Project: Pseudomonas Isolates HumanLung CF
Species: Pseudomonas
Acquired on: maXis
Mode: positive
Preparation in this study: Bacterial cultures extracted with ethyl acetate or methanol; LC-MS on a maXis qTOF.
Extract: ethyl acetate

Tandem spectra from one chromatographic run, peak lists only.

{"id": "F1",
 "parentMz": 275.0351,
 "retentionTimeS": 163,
 "peak_list": [[139.0326, 999], [168.9285, 790], [247.0355, 752], [234.0060, 657], [136.8204, 628], [187.0714, 609], [175.0733, 542], [148.9324, 523], [246.0983, 514], [273.0969, 514], [273.2083, 504], [259.9899, 495], [164.9619, 485], [238.9687, 485]]}

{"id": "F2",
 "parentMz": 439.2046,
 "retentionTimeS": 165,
 "peak_list": [[291.0706, 999], [333.9923, 862], [437.0210, 832], [412.9572, 744], [157.1070, 695], [293.9482, 636], [335.0011, 636], [352.0012, 578], [336.1507, 529], [430.4928, 529], [291.1135, 519], [390.9718, 519], [265.0851, 509], [289.0107, 509]]}

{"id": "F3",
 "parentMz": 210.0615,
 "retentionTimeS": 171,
 "peak_list": [[210.0582, 999], [120.0446, 229], [149.0611, 136], [178.0369, 106], [177.0718, 85], [133.0046, 73], [139.0004, 72], [179.0364, 69], [109.0139, 67], [180.0233, 65], [112.9543, 63], [134.0465, 63], [122.9459, 60], [137.0043, 60]]}

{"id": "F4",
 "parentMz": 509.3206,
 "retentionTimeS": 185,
 "peak_list": [[266.1512, 999], [264.1385, 208], [267.1541, 175], [268.1769, 144], [250.1814, 133], [316.9703, 108], [104.0484, 106], [255.1402, 97], [264.9966, 93], [506.3383, 92], [488.4119, 87], [310.1756, 82], [387.1994, 80], [159.0962, 75]]}

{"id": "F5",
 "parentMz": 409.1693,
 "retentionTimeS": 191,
 "peak_list": [[325.2162, 999], [334.0081, 983], [201.0729, 917], [273.9023, 917], [149.0922, 885], [175.1386, 819], [181.0545, 819], [180.9578, 802], [76.0960, 770], [190.2216, 770], [293.0031, 770], [203.8967, 753], [277.1421, 753], [333.0089, 753]]}

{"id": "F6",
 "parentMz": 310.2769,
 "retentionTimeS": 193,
 "peak_list": [[172.0766, 999], [263.0808, 868], [291.1636, 630], [161.0975, 586], [159.0635, 553], [217.0754, 543], [227.0605, 532], [84.8895, 521], [222.0724, 521], [198.0987, 510], [289.0592, 510], [173.0019, 488], [155.1062, 478], [169.9769, 478]]}

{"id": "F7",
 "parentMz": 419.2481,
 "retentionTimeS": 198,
 "peak_list": [[289.0108, 999], [298.9174, 874], [149.0265, 860], [333.9886, 860], [307.0209, 805], [225.0052, 749], [321.0002, 736], [380.2613, 736], [107.0859, 666], [209.0424, 666], [137.0108, 638], [310.2682, 611], [395.9904, 611], [199.0617, 583]]}

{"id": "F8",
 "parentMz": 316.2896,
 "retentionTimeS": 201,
 "peak_list": [[314.2129, 999], [198.0910, 515], [296.2019, 301], [159.0628, 144], [297.2031, 142], [172.0726, 140], [143.0567, 127], [155.1457, 121], [259.0287, 116], [210.0915, 110], [179.0145, 105], [184.0868, 105], [186.0570, 103], [249.1701, 101]]}

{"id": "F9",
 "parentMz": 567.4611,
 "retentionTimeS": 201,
 "peak_list": [[310.2706, 999], [311.2743, 328], [312.2776, 135], [288.2901, 73], [272.9974, 71], [350.9182, 66], [199.0057, 62], [244.2562, 60], [268.7601, 60], [325.0475, 60], [165.0048, 59], [270.8157, 59], [173.0907, 58], [296.2610, 58]]}

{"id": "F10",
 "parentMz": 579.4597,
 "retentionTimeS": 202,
 "peak_list": [[310.2722, 999], [311.2765, 205], [292.1652, 197], [293.1648, 73], [296.2818, 66], [309.2846, 61], [149.8853, 55], [374.0487, 49], [208.1060, 47], [295.1220, 47], [523.2489, 45], [166.2134, 44], [472.5245, 44], [312.2854, 43]]}

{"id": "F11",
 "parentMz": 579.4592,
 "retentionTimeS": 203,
 "peak_list": [[310.2717, 999], [311.2750, 250], [292.1653, 215], [312.2771, 56], [310.1846, 43], [293.1686, 41], [191.0871, 35], [376.9404, 32], [276.2884, 30], [437.2136, 30], [294.2409, 30], [164.0224, 29], [290.1495, 27], [409.1603, 27]]}

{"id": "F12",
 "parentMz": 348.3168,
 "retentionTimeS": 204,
 "peak_list": [[256.2628, 999], [300.2856, 517], [222.9688, 237], [132.1001, 206], [142.1303, 202], [282.1481, 202], [314.1287, 198], [278.1568, 190], [249.9045, 183], [276.1297, 183], [175.0597, 175], [262.0059, 175], [343.1644, 175], [251.2241, 167]]}

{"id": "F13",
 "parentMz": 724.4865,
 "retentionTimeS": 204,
 "peak_list": [[437.1926, 999], [438.1974, 313], [310.2718, 153], [439.2010, 85], [440.1974, 57], [237.8898, 49], [679.0137, 48], [129.0602, 43], [434.1529, 43], [438.2459, 43], [290.0818, 42], [560.1300, 42], [437.4133, 41], [623.0274, 40]]}

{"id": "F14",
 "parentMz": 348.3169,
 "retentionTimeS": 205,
 "peak_list": [[256.2642, 999], [300.2932, 448], [132.1053, 417], [330.3028, 413], [346.2119, 405], [162.1093, 354], [257.2632, 318], [242.2488, 291], [301.2943, 283], [249.8102, 228], [290.1835, 216], [258.2611, 201], [221.7732, 169], [180.8991, 165]]}

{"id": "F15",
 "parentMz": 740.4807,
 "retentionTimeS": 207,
 "peak_list": [[437.1919, 999], [438.1960, 471], [439.1974, 116], [334.8160, 69], [437.0829, 68], [354.2843, 64], [667.0028, 59], [313.1491, 58], [398.0803, 58], [569.9006, 58], [284.2959, 55], [401.8963, 55], [358.3442, 54], [597.9523, 53]]}

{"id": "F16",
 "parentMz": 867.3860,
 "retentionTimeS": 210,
 "peak_list": [[453.1663, 999], [454.1706, 177], [455.1722, 115], [400.4893, 40], [437.1971, 39], [695.1437, 38], [416.2901, 36], [442.8016, 33], [439.2042, 32], [670.8001, 32], [805.2194, 31], [777.4152, 31], [864.5032, 30], [396.9495, 29]]}

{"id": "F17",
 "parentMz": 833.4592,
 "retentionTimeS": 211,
 "peak_list": [[437.1920, 999], [294.1817, 499], [292.1670, 428], [438.1957, 221], [563.3612, 214], [293.1717, 173], [439.2080, 104], [565.3756, 86], [566.3715, 77], [564.3583, 74], [169.0522, 70], [214.9025, 70], [583.0085, 69], [436.8683, 64]]}

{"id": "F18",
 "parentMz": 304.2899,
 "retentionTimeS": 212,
 "peak_list": [[302.2707, 999], [256.2629, 592], [302.1774, 316], [287.2796, 174], [122.0793, 161], [302.2121, 159], [257.2678, 138], [214.1220, 121], [262.9312, 115], [244.0826, 113], [255.8529, 113], [238.1325, 111], [175.0599, 109], [180.9458, 109]]}

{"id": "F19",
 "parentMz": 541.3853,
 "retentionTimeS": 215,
 "peak_list": [[272.2005, 999], [270.1856, 796], [273.2041, 200], [271.1878, 196], [437.1888, 31]]}

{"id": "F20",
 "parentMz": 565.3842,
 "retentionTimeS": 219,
 "peak_list": [[294.1823, 999], [292.1677, 296], [295.1859, 282], [293.2110, 206], [293.1689, 130], [466.1678, 77], [456.1614, 73], [532.0094, 72], [563.0308, 67], [525.5037, 65], [183.0762, 64], [565.3779, 64], [236.9859, 63], [273.1909, 61]]}

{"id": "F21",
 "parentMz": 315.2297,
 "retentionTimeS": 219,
 "peak_list": [[189.0778, 999], [272.1962, 891], [313.2047, 832], [188.0687, 793], [175.0678, 676], [313.1483, 617], [252.1369, 598], [282.1602, 558], [216.1066, 529], [146.0641, 519], [231.0720, 509], [274.1731, 490], [142.9406, 470], [166.9405, 470]]}

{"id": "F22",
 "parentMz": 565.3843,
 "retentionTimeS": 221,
 "peak_list": [[294.1802, 999], [292.1666, 239], [295.1854, 205], [272.2054, 113], [293.2069, 113], [296.2001, 92], [293.1625, 82], [135.0040, 65], [375.1543, 65], [93.0090, 64], [238.8269, 60], [255.1150, 59], [294.1490, 59], [342.1298, 59]]}

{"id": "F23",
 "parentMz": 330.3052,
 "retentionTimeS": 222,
 "peak_list": [[330.3006, 999], [271.1914, 72], [328.1894, 68], [270.1889, 67], [292.1701, 61], [288.2918, 53], [200.0699, 49], [221.9983, 49], [283.1028, 45], [288.0756, 45], [283.0325, 45], [104.0707, 44], [291.1399, 43], [177.0502, 42]]}

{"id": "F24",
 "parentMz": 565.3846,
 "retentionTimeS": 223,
 "peak_list": [[294.1818, 999], [292.1686, 248], [295.1848, 202], [437.1951, 187], [272.1957, 168], [293.2083, 107], [79.0168, 91], [407.6924, 91], [293.1713, 89], [308.8753, 82], [162.0003, 76], [312.1850, 76], [348.1060, 74], [563.3770, 74]]}

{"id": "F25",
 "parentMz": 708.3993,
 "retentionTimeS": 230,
 "peak_list": [[437.1953, 999], [438.1951, 452], [439.1948, 130], [298.2131, 38], [179.1398, 34], [492.4829, 31], [330.0171, 29], [238.9619, 28], [296.1959, 28], [303.1229, 26], [410.8400, 26], [523.1470, 26], [436.9264, 26], [241.0023, 25]]}

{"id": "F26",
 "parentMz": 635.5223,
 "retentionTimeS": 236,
 "peak_list": [[320.1829, 999], [338.3018, 790], [339.3080, 341], [321.1934, 259], [260.1649, 83], [294.9437, 78], [340.3087, 69], [334.3028, 67], [362.9234, 67], [188.0708, 66], [236.9822, 66], [536.0953, 66], [149.0388, 65], [479.3608, 61]]}

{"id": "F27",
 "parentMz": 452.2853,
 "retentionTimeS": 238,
 "peak_list": [[311.2574, 999], [312.2602, 127], [237.1507, 114], [452.2805, 91], [230.0534, 84], [153.1597, 82], [225.0742, 80], [274.9836, 75], [434.2606, 72], [140.0812, 69], [177.1667, 68], [121.0973, 63], [125.1305, 61], [174.0529, 60]]}

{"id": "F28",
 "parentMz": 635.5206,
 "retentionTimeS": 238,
 "peak_list": [[338.3036, 999], [320.1844, 819], [321.1871, 185], [339.3037, 161], [319.1880, 85], [340.3008, 84], [339.3545, 77], [318.1773, 73], [276.9303, 67], [289.1100, 59], [275.9279, 57], [521.1694, 57], [176.0641, 56], [315.0956, 54]]}

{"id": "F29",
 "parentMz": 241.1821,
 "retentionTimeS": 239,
 "peak_list": [[202.9604, 999], [200.1189, 950], [172.0794, 934], [109.0988, 917], [169.0755, 868], [103.9794, 851], [159.0636, 786], [212.1408, 786], [139.9517, 770], [154.9922, 770], [118.1009, 754], [47.9564, 737], [160.0387, 721], [170.0444, 688]]}

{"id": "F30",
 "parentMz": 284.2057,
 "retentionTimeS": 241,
 "peak_list": [[175.0627, 999], [159.0680, 826], [188.0668, 724], [174.0544, 661], [186.0534, 629], [159.0485, 551], [208.0515, 511], [184.0776, 488], [272.2716, 488], [200.1109, 464], [267.8609, 448], [94.9027, 441], [139.1103, 425], [189.0780, 425]]}

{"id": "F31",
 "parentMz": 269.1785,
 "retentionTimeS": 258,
 "peak_list": [[184.0754, 999], [159.0684, 413], [172.0750, 367], [267.1805, 341], [204.0018, 316], [174.0842, 285], [196.0695, 280], [67.9914, 275], [182.0916, 270], [173.0810, 260], [158.9580, 255], [188.0677, 255], [207.2081, 240], [201.0881, 224]]}

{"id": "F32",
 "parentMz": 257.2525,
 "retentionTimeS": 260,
 "peak_list": [[175.0619, 999], [117.0913, 242], [250.1496, 202], [186.0631, 166], [188.9722, 161], [122.0932, 149], [143.9982, 140], [161.8685, 140], [158.9957, 131], [137.1343, 129], [167.9151, 123], [240.0825, 123], [255.1925, 123], [239.9592, 120]]}

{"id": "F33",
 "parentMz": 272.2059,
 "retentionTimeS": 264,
 "peak_list": [[270.1845, 999], [172.0749, 563], [185.0853, 531], [176.9707, 360], [225.2233, 279], [81.9602, 270], [211.0554, 234], [229.0796, 230], [68.0258, 212], [174.0948, 212], [163.1444, 203], [169.1711, 203], [231.1319, 203], [109.1024, 194]]}

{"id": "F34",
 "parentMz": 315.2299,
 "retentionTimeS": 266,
 "peak_list": [[315.2254, 999], [313.2333, 263], [296.1929, 68], [174.0549, 67], [177.0264, 66], [188.0658, 54], [219.0998, 53], [281.1612, 53], [188.0927, 52], [198.1704, 51], [242.8871, 51], [297.8972, 51], [176.0673, 50], [144.0700, 50]]}

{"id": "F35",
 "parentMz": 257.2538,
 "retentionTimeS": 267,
 "peak_list": [[175.0650, 999], [188.0673, 672], [107.0882, 491], [163.0886, 474], [51.8963, 448], [138.1358, 448], [190.0708, 448], [203.0537, 439], [217.9850, 439], [160.0790, 422], [172.0794, 413], [158.0595, 396], [186.0496, 379], [202.0855, 379]]}

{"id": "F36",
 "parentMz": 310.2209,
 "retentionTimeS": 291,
 "peak_list": [[251.1611, 999], [172.0731, 576], [159.0685, 531], [175.0719, 373], [158.0606, 360], [80.0260, 348], [257.9591, 335], [270.1764, 335], [207.2447, 329], [301.0390, 322], [152.1216, 310], [73.0544, 303], [133.9695, 303], [129.1341, 297]]}

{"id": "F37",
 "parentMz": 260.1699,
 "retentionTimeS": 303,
 "peak_list": [[175.0613, 999], [258.2815, 678], [176.0675, 374], [103.0779, 363], [200.1091, 342], [234.1195, 342], [258.1417, 310], [59.9584, 267], [179.0348, 262], [250.0979, 262], [144.9923, 251], [186.0568, 246], [188.0701, 240], [94.1071, 235]]}

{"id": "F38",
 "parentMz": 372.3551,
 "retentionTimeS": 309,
 "peak_list": [[270.2771, 999], [129.0900, 766], [271.2849, 573], [269.2939, 249], [370.2849, 213], [333.8172, 209], [286.2768, 194], [276.0717, 190], [343.7522, 190], [263.2552, 186], [295.1886, 186], [337.9887, 186], [185.0695, 178], [165.0933, 174]]}

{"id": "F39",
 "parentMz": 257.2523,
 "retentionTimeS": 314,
 "peak_list": [[257.2554, 999], [175.0647, 986], [202.9053, 887], [185.1806, 812], [151.9645, 737], [161.0941, 699], [176.0725, 687], [115.0736, 674], [213.0621, 674], [237.2199, 674], [128.0060, 662], [200.1149, 624], [107.0896, 612], [162.0577, 612]]}

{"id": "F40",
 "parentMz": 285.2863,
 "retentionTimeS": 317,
 "peak_list": [[175.0624, 999], [186.0537, 596], [188.0708, 351], [146.0589, 303], [162.0555, 258], [174.0557, 200], [187.0561, 200], [266.2565, 171], [202.0829, 160], [147.0723, 151], [147.0071, 142], [69.0782, 138], [244.1867, 129], [189.0868, 122]]}

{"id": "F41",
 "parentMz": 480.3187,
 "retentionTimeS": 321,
 "peak_list": [[339.2872, 999], [340.2935, 260], [276.1595, 231], [462.2989, 217], [308.2939, 179], [463.3088, 152], [477.5786, 96], [341.2855, 90], [198.0629, 86], [206.0229, 85], [216.0578, 85], [419.2587, 82], [189.0754, 79], [91.0539, 77]]}

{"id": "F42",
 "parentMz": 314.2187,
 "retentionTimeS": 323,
 "peak_list": [[312.1970, 999], [175.0630, 963], [312.2284, 655], [146.0574, 620], [188.0680, 486], [312.3274, 375], [189.0728, 370], [159.0697, 285], [201.0751, 272], [271.0244, 259], [278.1722, 250], [158.0583, 245], [311.6779, 245], [189.0977, 241]]}

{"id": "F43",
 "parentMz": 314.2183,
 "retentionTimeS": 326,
 "peak_list": [[175.0635, 999], [174.0569, 765], [312.1910, 468], [312.2328, 411], [188.0749, 400], [257.1836, 343], [172.0802, 320], [184.0860, 314], [275.7055, 308], [135.0034, 291], [159.0668, 291], [89.9166, 280], [269.8662, 280], [90.9420, 268]]}

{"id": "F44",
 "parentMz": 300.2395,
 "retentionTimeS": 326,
 "peak_list": [[298.2188, 999], [172.0735, 887], [257.2443, 875], [159.0690, 724], [115.1442, 687], [263.2320, 687], [272.9703, 637], [106.9848, 612], [214.0802, 612], [247.0558, 612], [205.0170, 575], [285.2752, 575], [183.9133, 549], [217.9518, 549]]}

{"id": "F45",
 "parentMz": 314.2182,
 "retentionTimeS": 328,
 "peak_list": [[175.0624, 999], [312.1956, 829], [312.2312, 465], [188.0756, 412], [147.0604, 299], [146.0584, 272], [58.0103, 216], [282.2186, 196], [226.9427, 183], [253.2034, 179], [264.2025, 176], [202.0885, 169], [246.9682, 169], [301.1187, 169]]}

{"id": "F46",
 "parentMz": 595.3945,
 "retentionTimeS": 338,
 "peak_list": [[215.0856, 999], [361.9485, 908], [383.8536, 908], [530.5154, 908], [184.0589, 890], [308.2589, 890], [389.3146, 890], [559.0073, 835], [243.1248, 799], [507.1369, 799], [321.2174, 781], [409.1141, 763], [511.3799, 763], [524.1783, 763]]}

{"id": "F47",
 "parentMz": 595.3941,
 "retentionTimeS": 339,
 "peak_list": [[243.1300, 999], [297.8029, 862], [293.1790, 739], [135.0056, 725], [509.5411, 712], [304.2061, 698], [510.2837, 684], [510.9793, 684], [486.2046, 670], [351.1886, 643], [439.7528, 643], [155.0683, 602], [311.1984, 602], [329.2422, 602]]}

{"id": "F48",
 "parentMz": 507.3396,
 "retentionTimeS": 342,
 "peak_list": [[505.3336, 999], [504.3293, 898], [239.9642, 606], [302.1743, 606], [460.7672, 595], [415.2315, 573], [204.2623, 550], [341.2705, 539], [422.0028, 539], [299.8318, 516], [246.1243, 505], [261.1002, 505], [419.9576, 494], [504.5542, 483]]}

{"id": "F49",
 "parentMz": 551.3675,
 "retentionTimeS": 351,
 "peak_list": [[194.0874, 999], [415.9311, 911], [157.0791, 808], [390.1196, 808], [133.0867, 793], [457.1612, 793], [291.7193, 779], [443.7924, 764], [548.3912, 750], [129.8972, 735], [403.2635, 735], [387.3971, 720], [368.9351, 705], [425.2382, 705]]}

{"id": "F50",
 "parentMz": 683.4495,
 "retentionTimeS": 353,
 "peak_list": [[547.4779, 999], [179.0110, 951], [521.3663, 920], [270.2809, 840], [663.0995, 666], [487.7276, 650], [595.8538, 634], [285.1792, 618], [289.2166, 618], [604.3245, 618], [226.9515, 603], [308.7342, 603], [598.3138, 603], [135.0054, 587]]}

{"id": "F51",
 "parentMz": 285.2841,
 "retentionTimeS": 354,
 "peak_list": [[186.0528, 999], [175.0638, 613], [162.0512, 447], [188.0682, 386], [144.0453, 360], [189.0743, 337], [201.0758, 307], [187.0598, 254], [202.0831, 235], [220.9430, 231], [281.9174, 212], [246.9365, 208], [266.1810, 208], [152.9742, 204]]}

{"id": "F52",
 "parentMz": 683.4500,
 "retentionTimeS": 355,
 "peak_list": [[315.1927, 999], [147.0843, 935], [436.8117, 805], [523.0577, 805], [379.1625, 790], [680.1508, 790], [307.1557, 774], [243.1183, 758], [601.2325, 741], [474.1798, 725], [633.5565, 709], [393.9207, 693], [404.9431, 677], [442.1380, 677]]}

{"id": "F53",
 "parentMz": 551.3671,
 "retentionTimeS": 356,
 "peak_list": [[549.3410, 999], [172.1644, 963], [262.1943, 945], [391.8186, 927], [276.1742, 892], [232.1238, 874], [475.5150, 856], [281.1328, 838], [497.2336, 838], [519.0291, 821], [465.2689, 803], [531.3765, 803], [201.0727, 785], [266.8052, 785]]}

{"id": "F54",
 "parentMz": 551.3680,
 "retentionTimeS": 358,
 "peak_list": [[375.8842, 999], [188.0889, 892], [449.2153, 845], [548.4024, 830], [538.1907, 799], [510.4976, 784], [221.1382, 769], [484.2056, 769], [465.2453, 753], [548.2999, 753], [366.8930, 738], [420.1899, 738], [545.9543, 738], [155.0681, 723]]}

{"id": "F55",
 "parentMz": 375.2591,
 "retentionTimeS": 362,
 "peak_list": [[336.1937, 999], [135.0075, 731], [125.0294, 682], [314.2149, 658], [158.1903, 561], [280.8689, 561], [263.1775, 548], [373.2614, 512], [229.0479, 500], [154.1772, 487], [188.9628, 487], [282.9936, 475], [314.8461, 475], [160.0702, 463]]}

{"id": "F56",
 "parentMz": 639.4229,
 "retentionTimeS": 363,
 "peak_list": [[413.2764, 999], [260.8554, 950], [432.0419, 868], [121.0592, 851], [283.2312, 819], [179.1251, 786], [529.9044, 786], [308.2649, 753], [309.1668, 753], [366.3400, 720], [471.9848, 720], [541.0876, 720], [553.3153, 688], [637.3619, 688]]}

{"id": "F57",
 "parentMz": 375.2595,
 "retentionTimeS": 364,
 "peak_list": [[227.9350, 999], [292.0142, 999], [373.2712, 863], [202.8992, 779], [213.0588, 762], [314.2199, 745], [230.1633, 728], [311.6978, 728], [327.2191, 728], [272.1387, 609], [277.2163, 609], [188.1076, 592], [259.8281, 592], [315.1947, 592]]}

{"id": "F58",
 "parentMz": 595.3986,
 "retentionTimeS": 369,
 "peak_list": [[255.9585, 999], [487.0189, 999], [498.3908, 981], [142.0578, 945], [496.9926, 945], [301.1415, 926], [575.4042, 926], [480.2283, 908], [510.7973, 908], [529.1941, 908], [259.1195, 890], [497.5916, 890], [446.0737, 853], [478.8559, 836]]}

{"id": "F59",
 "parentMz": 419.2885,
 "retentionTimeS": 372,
 "peak_list": [[362.0370, 999], [195.0687, 936], [329.9048, 936], [249.9364, 872], [417.2647, 841], [210.1150, 825], [227.2020, 825], [219.1121, 809], [293.1472, 809], [413.1700, 809], [263.0120, 793], [368.3943, 761], [313.3535, 745], [328.9009, 745]]}

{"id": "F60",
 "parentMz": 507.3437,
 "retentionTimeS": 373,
 "peak_list": [[304.1919, 999], [421.2228, 364], [302.1760, 320], [307.8795, 320], [171.0630, 291], [321.8629, 271], [201.9247, 267], [175.0616, 257], [189.0440, 257], [302.9422, 252], [206.0238, 247], [333.7135, 247], [472.3720, 247], [320.8820, 242]]}

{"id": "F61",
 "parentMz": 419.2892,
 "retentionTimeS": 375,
 "peak_list": [[372.4182, 999], [416.2486, 915], [289.7631, 881], [135.0022, 847], [223.0641, 830], [334.1678, 796], [379.6561, 796], [213.0665, 779], [332.9432, 779], [323.2241, 762], [59.9288, 745], [142.0573, 745], [417.1321, 728], [417.3210, 728]]}

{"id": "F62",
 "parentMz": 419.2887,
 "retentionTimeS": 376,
 "peak_list": [[333.1690, 999], [149.0224, 812], [388.2052, 626], [333.9827, 615], [168.8613, 549], [305.8717, 549], [155.0723, 538], [207.1000, 538], [340.9191, 527], [417.1055, 527], [302.9315, 516], [353.1947, 516], [372.9290, 516], [275.8192, 505]]}

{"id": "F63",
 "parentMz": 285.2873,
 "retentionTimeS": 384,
 "peak_list": [[186.0573, 999], [175.0630, 958], [186.0899, 310], [205.1973, 310], [216.0944, 304], [261.1431, 304], [176.0776, 292], [190.0819, 292], [279.8745, 286], [217.0782, 275], [47.9241, 257], [188.0656, 257], [172.1031, 251], [121.9686, 245]]}

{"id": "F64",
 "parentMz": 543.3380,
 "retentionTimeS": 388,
 "peak_list": [[525.3116, 999], [541.3022, 605], [313.0997, 497], [526.3120, 475], [394.1590, 255], [411.2059, 255], [451.4916, 243], [326.1459, 235], [437.2167, 235], [424.2057, 232], [297.1684, 228], [329.0827, 224], [523.2970, 212], [507.5147, 208]]}

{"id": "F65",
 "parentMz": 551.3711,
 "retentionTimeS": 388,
 "peak_list": [[287.1476, 999], [477.8228, 880], [527.0011, 746], [199.0932, 671], [484.0930, 671], [339.1764, 656], [415.8671, 656], [459.2578, 656], [263.0825, 626], [210.1145, 611], [215.0867, 611], [222.8917, 596], [163.1501, 582], [395.1273, 582]]}

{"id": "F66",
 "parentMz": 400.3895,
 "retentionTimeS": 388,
 "peak_list": [[298.3083, 999], [316.3290, 462], [129.0955, 438], [232.9293, 438], [199.0820, 396], [130.0959, 388], [194.9322, 372], [375.1068, 363], [78.9328, 355], [332.9432, 355], [361.6995, 355], [398.2261, 355], [118.0867, 347], [271.1401, 347]]}

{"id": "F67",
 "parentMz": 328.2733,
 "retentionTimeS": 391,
 "peak_list": [[326.2487, 999], [119.0845, 258], [159.0695, 246], [160.0706, 234], [286.2848, 227], [184.0761, 215], [173.0875, 185], [263.9058, 154], [242.1587, 147], [187.1989, 135], [188.0710, 128], [311.2675, 128], [124.0229, 118], [135.0760, 111]]}

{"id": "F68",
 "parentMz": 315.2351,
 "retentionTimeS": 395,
 "peak_list": [[313.2133, 999], [313.3578, 550], [170.0942, 493], [313.2743, 487], [98.9419, 371], [261.2389, 371], [250.8953, 365], [243.1219, 358], [277.2173, 346], [296.3311, 346], [186.8692, 333], [231.0890, 333], [214.1940, 327], [186.0515, 320]]}

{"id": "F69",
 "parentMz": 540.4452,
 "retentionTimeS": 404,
 "peak_list": [[339.1093, 999], [525.3105, 994], [340.3178, 851], [465.2541, 586], [383.1781, 546], [410.1977, 507], [411.2072, 394], [437.2224, 394], [526.3069, 394], [301.0956, 379], [341.3227, 330], [473.2607, 290], [270.2026, 276], [313.0976, 266]]}

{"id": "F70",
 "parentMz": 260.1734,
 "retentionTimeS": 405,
 "peak_list": [[175.0634, 999], [258.1915, 423], [258.1476, 410], [258.2527, 396], [147.0695, 373], [192.2432, 284], [184.1563, 247], [65.0516, 239], [118.0277, 234], [243.0750, 225], [257.0077, 225], [160.0107, 221], [186.9045, 221], [107.0266, 202]]}

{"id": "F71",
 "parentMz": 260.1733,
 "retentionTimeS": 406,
 "peak_list": [[175.0629, 999], [258.1487, 806], [119.0892, 734], [135.0084, 698], [174.1259, 686], [258.1904, 662], [80.0018, 626], [240.1864, 614], [219.8592, 602], [135.0315, 566], [156.9624, 566], [178.1208, 554], [199.9605, 554], [161.0214, 541]]}

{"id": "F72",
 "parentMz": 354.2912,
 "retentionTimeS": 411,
 "peak_list": [[172.0744, 999], [186.0896, 653], [159.0682, 478], [173.0780, 307], [352.2656, 299], [270.2842, 241], [284.2036, 233], [298.2456, 218], [240.1371, 206], [202.0055, 202], [243.8853, 194], [282.2381, 190], [301.8263, 187], [279.3110, 183]]}

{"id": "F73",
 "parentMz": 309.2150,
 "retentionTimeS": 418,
 "peak_list": [[222.1545, 999], [301.3219, 893], [200.2392, 658], [268.9351, 611], [292.2051, 588], [295.1442, 576], [137.0062, 564], [138.9999, 564], [181.2332, 553], [238.0359, 553], [305.9606, 541], [111.0402, 529], [206.8729, 529], [221.1473, 529]]}

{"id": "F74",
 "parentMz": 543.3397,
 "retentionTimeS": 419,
 "peak_list": [[525.3101, 999], [540.4251, 570], [383.1700, 426], [437.2219, 394], [526.3110, 334], [507.2986, 318], [541.4187, 259], [411.2010, 225], [313.0967, 223], [353.1273, 223], [409.1869, 214], [540.4666, 214], [197.0774, 185], [510.3177, 178]]}

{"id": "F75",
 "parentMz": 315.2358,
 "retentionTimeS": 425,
 "peak_list": [[313.2094, 999], [174.0537, 708], [175.0651, 506], [257.1929, 402], [188.0733, 388], [245.0987, 354], [212.9377, 347], [254.2816, 347], [226.1192, 340], [291.9502, 333], [203.9331, 326], [187.9994, 312], [198.7639, 312], [255.1962, 312]]}

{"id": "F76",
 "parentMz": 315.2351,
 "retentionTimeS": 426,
 "peak_list": [[188.0704, 999], [272.2939, 616], [107.0946, 569], [311.6667, 546], [313.2022, 546], [175.0593, 534], [257.1483, 534], [132.0382, 511], [207.2137, 500], [274.9096, 488], [263.2330, 465], [143.0330, 453], [268.9352, 453], [296.3008, 453]]}

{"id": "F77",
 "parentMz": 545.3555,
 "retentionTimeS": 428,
 "peak_list": [[543.3221, 999], [527.3269, 750], [525.3127, 466], [509.3162, 407], [528.3311, 325], [411.2068, 267], [526.3145, 228], [451.2369, 201], [300.0906, 197], [313.0991, 197], [341.1288, 189], [507.2994, 157], [301.0982, 155], [465.2481, 109]]}

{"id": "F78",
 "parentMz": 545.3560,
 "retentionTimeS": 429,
 "peak_list": [[527.3258, 999], [543.3220, 839], [528.3268, 657], [525.3096, 472], [509.3171, 311], [355.1435, 259], [300.0906, 206], [507.3069, 182], [313.0966, 158], [542.4313, 155], [383.1761, 153], [353.1283, 139], [508.2930, 126], [219.1743, 125]]}

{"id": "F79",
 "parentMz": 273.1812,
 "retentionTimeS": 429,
 "peak_list": [[158.0580, 999], [184.0729, 649], [271.0767, 638], [271.1904, 534], [158.9590, 453], [164.0554, 362], [156.0715, 316], [178.0786, 316], [265.1671, 316], [165.0686, 310], [215.1092, 310], [206.8731, 304], [172.0736, 293], [208.1198, 293]]}

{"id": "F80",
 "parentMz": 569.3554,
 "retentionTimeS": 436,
 "peak_list": [[567.3181, 999], [551.3258, 831], [312.0904, 814], [535.3312, 772], [474.9418, 697], [329.0909, 638], [423.2017, 621], [552.3318, 563], [339.1091, 529], [312.1765, 521], [374.0271, 521], [177.1241, 512], [284.1671, 495], [423.2580, 495]]}

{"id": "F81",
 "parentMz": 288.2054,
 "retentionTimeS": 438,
 "peak_list": [[175.0620, 999], [286.1805, 732], [189.0802, 288], [286.3060, 278], [186.0512, 264], [286.0416, 253], [188.0664, 246], [188.0889, 215], [183.0785, 180], [203.1129, 180], [61.0115, 177], [285.0465, 170], [83.8811, 163], [176.0641, 153]]}

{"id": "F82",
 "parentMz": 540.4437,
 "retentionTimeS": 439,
 "peak_list": [[270.2799, 999], [271.2802, 559], [169.0844, 552], [507.3021, 456], [527.3246, 421], [197.0790, 352], [525.3135, 242], [437.2129, 219], [288.2904, 173], [301.0941, 163], [366.1234, 163], [300.0904, 154], [374.1424, 154], [509.3116, 154]]}

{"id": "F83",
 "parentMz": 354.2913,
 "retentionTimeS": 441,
 "peak_list": [[247.8068, 999], [346.1615, 982], [313.1649, 916], [171.0653, 866], [320.1680, 866], [172.0699, 849], [313.2917, 849], [338.3419, 750], [185.8804, 733], [332.2197, 733], [186.0812, 716], [211.0114, 699], [295.2025, 699], [160.0813, 683]]}

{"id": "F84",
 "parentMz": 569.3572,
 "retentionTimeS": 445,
 "peak_list": [[270.2764, 999], [553.3412, 770], [551.3246, 649], [567.3180, 547], [271.2840, 404], [301.0963, 371], [313.0928, 365], [552.3731, 287], [352.1245, 263], [314.1030, 260], [337.0922, 248], [449.2234, 245], [552.3326, 245], [327.1108, 229]]}

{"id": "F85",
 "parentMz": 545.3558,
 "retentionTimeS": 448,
 "peak_list": [[527.3253, 999], [528.3330, 509], [509.3137, 301], [270.2782, 270], [300.0869, 263], [510.3179, 254], [219.1770, 215], [301.0938, 197], [313.0961, 153], [543.3193, 148], [259.1684, 134], [507.3023, 130], [383.1765, 112], [529.3361, 104]]}

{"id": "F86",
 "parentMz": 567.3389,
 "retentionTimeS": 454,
 "peak_list": [[553.3385, 999], [411.2088, 565], [337.0936, 524], [535.3305, 487], [313.0993, 429], [311.2942, 388], [463.2422, 347], [312.0900, 326], [226.9517, 318], [270.2813, 305], [322.0731, 301], [301.0961, 285], [551.3224, 285], [313.0761, 252]]}

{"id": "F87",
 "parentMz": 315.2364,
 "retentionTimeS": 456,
 "peak_list": [[313.2121, 999], [313.3540, 375], [165.1631, 290], [244.2553, 275], [176.0750, 270], [184.0781, 270], [212.0647, 265], [200.0732, 245], [264.0761, 245], [207.1219, 240], [159.1260, 235], [87.0482, 230], [175.0657, 230], [275.1668, 220]]}

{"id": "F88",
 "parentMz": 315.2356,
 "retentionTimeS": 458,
 "peak_list": [[313.2087, 999], [175.0609, 819], [188.1086, 320], [270.1470, 282], [308.9330, 277], [121.1018, 255], [262.0271, 255], [313.2599, 255], [313.3435, 255], [188.0744, 250], [281.8307, 250], [147.0729, 244], [169.0855, 244], [186.0601, 244]]}

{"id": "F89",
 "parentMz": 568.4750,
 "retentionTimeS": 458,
 "peak_list": [[411.2065, 999], [313.0959, 804], [553.3424, 759], [535.3293, 603], [300.0887, 528], [551.3256, 411], [554.3403, 341], [424.2107, 336], [427.2046, 312], [329.0899, 278], [311.2917, 265], [312.0813, 255], [301.0988, 229], [315.1129, 221]]}

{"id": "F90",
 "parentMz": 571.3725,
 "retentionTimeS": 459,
 "peak_list": [[553.3416, 999], [313.0948, 671], [569.3358, 613], [411.2057, 490], [312.0882, 481], [554.3412, 461], [465.2488, 406], [412.2104, 319], [341.1268, 264], [569.4589, 264], [316.0800, 239], [535.3289, 237], [314.1007, 235], [327.1075, 230]]}

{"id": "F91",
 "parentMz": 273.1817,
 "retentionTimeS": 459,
 "peak_list": [[159.0493, 999], [165.0695, 990], [163.0680, 886], [147.0802, 735], [117.9716, 678], [180.0834, 631], [158.0586, 603], [201.1018, 584], [222.1230, 575], [231.1432, 566], [120.0488, 556], [151.0714, 537], [168.8631, 528], [129.8503, 518]]}
